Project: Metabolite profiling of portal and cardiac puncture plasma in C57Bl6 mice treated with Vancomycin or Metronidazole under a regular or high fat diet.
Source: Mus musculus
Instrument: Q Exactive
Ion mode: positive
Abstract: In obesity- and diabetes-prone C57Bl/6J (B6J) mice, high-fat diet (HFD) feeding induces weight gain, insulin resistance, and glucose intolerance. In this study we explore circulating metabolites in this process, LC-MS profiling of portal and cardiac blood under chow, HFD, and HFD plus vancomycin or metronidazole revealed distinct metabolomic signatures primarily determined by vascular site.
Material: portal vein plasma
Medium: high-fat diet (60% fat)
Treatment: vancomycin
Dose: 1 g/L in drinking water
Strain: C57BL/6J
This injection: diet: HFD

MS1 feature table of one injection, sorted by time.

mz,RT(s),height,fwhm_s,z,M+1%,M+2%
644.269,465,7.5e5,3,1,33,-
261.926,465,4.1e5,3,-,-,-
345.887,465,1.8e5,3,-,-,-
223.971,466,9.8e5,3,-,-,-
650.278,466,5.9e5,3,-,-,-
247.127,466,3.0e5,3,-,-,-
130.086,466,2.6e5,3,-,-,-
728.228,466,2.2e5,2,-,-,-
331.950,466,2.0e5,3,-,-,-
703.361,466,1.9e5,1,-,-,-
566.318,466,2.1e6,4,1,35,-
102.054,466,1.9e6,2,-,-,-
330.109,466,2.7e5,3,-,-,-
180.002,466,2.4e6,3,1,7,10
130.049,466,1.2e6,3,-,-,-
245.953,466,3.2e5,3,-,-,-
263.963,466,3.1e5,3,-,-,-
84.044,466,2.5e5,3,-,-,-
399.243,466,1.9e5,2,-,-,-
548.309,467,1.4e6,3,1,28,-
74.060,467,1.1e6,4,-,-,-
207.997,467,5.9e5,3,-,-,-
548.356,467,3.6e5,2,-,-,-
164.028,467,5.0e5,3,-,-,-
628.294,467,5.7e5,3,1,28,-
104.070,467,4.4e5,3,-,-,-
532.335,467,3.1e5,4,1,30,-
612.319,467,2.2e5,2,-,-,-
242.924,467,2.1e5,3,-,-,-
180.903,467,2.0e5,2,-,-,-
376.205,468,2.6e5,2,-,-,-
532.277,468,1.8e5,2,-,-,-
130.086,468,8.3e5,4,-,-,-
150.112,468,6.7e5,3,-,-,-
626.278,468,6.3e5,4,1,28,-
282.118,468,2.0e5,3,-,-,-
181.961,469,4.1e5,4,-,-,-
246.168,469,1.1e6,4,1,17,-
610.304,469,3.1e5,4,-,-,-
502.321,469,2.0e5,1,-,-,-
86.096,470,9.1e5,5,-,-,-
150.013,470,5.9e5,5,-,-,-
130.082,470,2.9e5,5,-,-,-
270.579,470,2.4e5,3,-,-,-
165.987,470,9.1e5,3,-,-,-
778.482,470,1.8e5,2,2,89,-
611.308,470,1.8e5,3,-,-,-
530.319,470,1.8e5,2,-,-,-
508.337,470,6.7e5,4,-,-,-
602.280,470,6.0e5,7,1,32,-
88.039,470,5.3e5,3,-,-,-
318.189,470,1.9e5,1,-,-,-
478.326,471,6.5e5,2,1,33,-
789.980,471,1.9e5,2,-,-,-
423.272,471,1.9e5,6,-,-,-
124.082,471,7.5e5,4,-,-,-
510.390,471,5.8e5,4,-,-,-
465.283,471,4.4e5,4,2,47,-
499.345,471,1.7e6,4,1,13,-
541.366,471,2.5e5,4,-,-,-
587.309,471,2.2e5,8,-,-,-
509.341,471,2.0e5,3,-,-,-
766.482,472,2.5e5,2,-,-,-
777.980,472,2.4e5,2,-,-,-
159.920,472,1.9e5,4,-,-,-
556.276,472,2.0e5,5,-,-,-
478.313,472,2.5e5,3,-,-,-
765.980,472,2.2e5,2,-,-,-
599.435,472,1.8e5,2,-,-,-
540.363,473,9.7e5,3,-,-,-
116.106,473,3.7e5,4,-,-,-
141.958,473,1.8e5,2,-,-,-
586.305,473,6.8e5,8,-,-,-
90.054,473,4.1e5,1,-,-,-
508.373,473,1.2e6,3,1,36,-
72.080,473,1.8e5,17,-,-,-
120.101,474,1.6e6,3,-,-,-
90.976,474,6.2e5,6,-,-,-
134.018,474,4.4e5,1,-,-,-
115.122,474,1.9e5,18,-,-,-
240.179,474,1.8e5,3,-,-,-
189.051,475,1.8e5,4,-,-,-
102.127,476,2.6e6,4,-,-,-
482.321,476,1.4e6,4,1,26,5
532.277,476,1.4e6,3,1,25,-
697.332,476,2.2e5,3,1,30,-
421.256,476,1.9e5,4,2,41,-
516.303,476,1.5e6,3,1,29,-
504.303,476,4.7e5,3,1,26,-
520.278,476,4.0e5,3,1,29,-
202.118,476,1.8e6,6,-,-,-
629.346,476,9.6e5,4,1,28,-
562.323,476,3.3e5,5,1,32,9
627.331,476,2.8e5,3,1,30,-
645.320,476,2.4e5,3,1,29,15
646.120,476,3.1e5,2,-,-,-
653.346,476,2.5e5,5,1,32,20
142.947,476,2.3e5,10,-,-,-
372.049,477,8.5e5,2,1,11,7
329.007,477,6.3e5,3,1,8,7
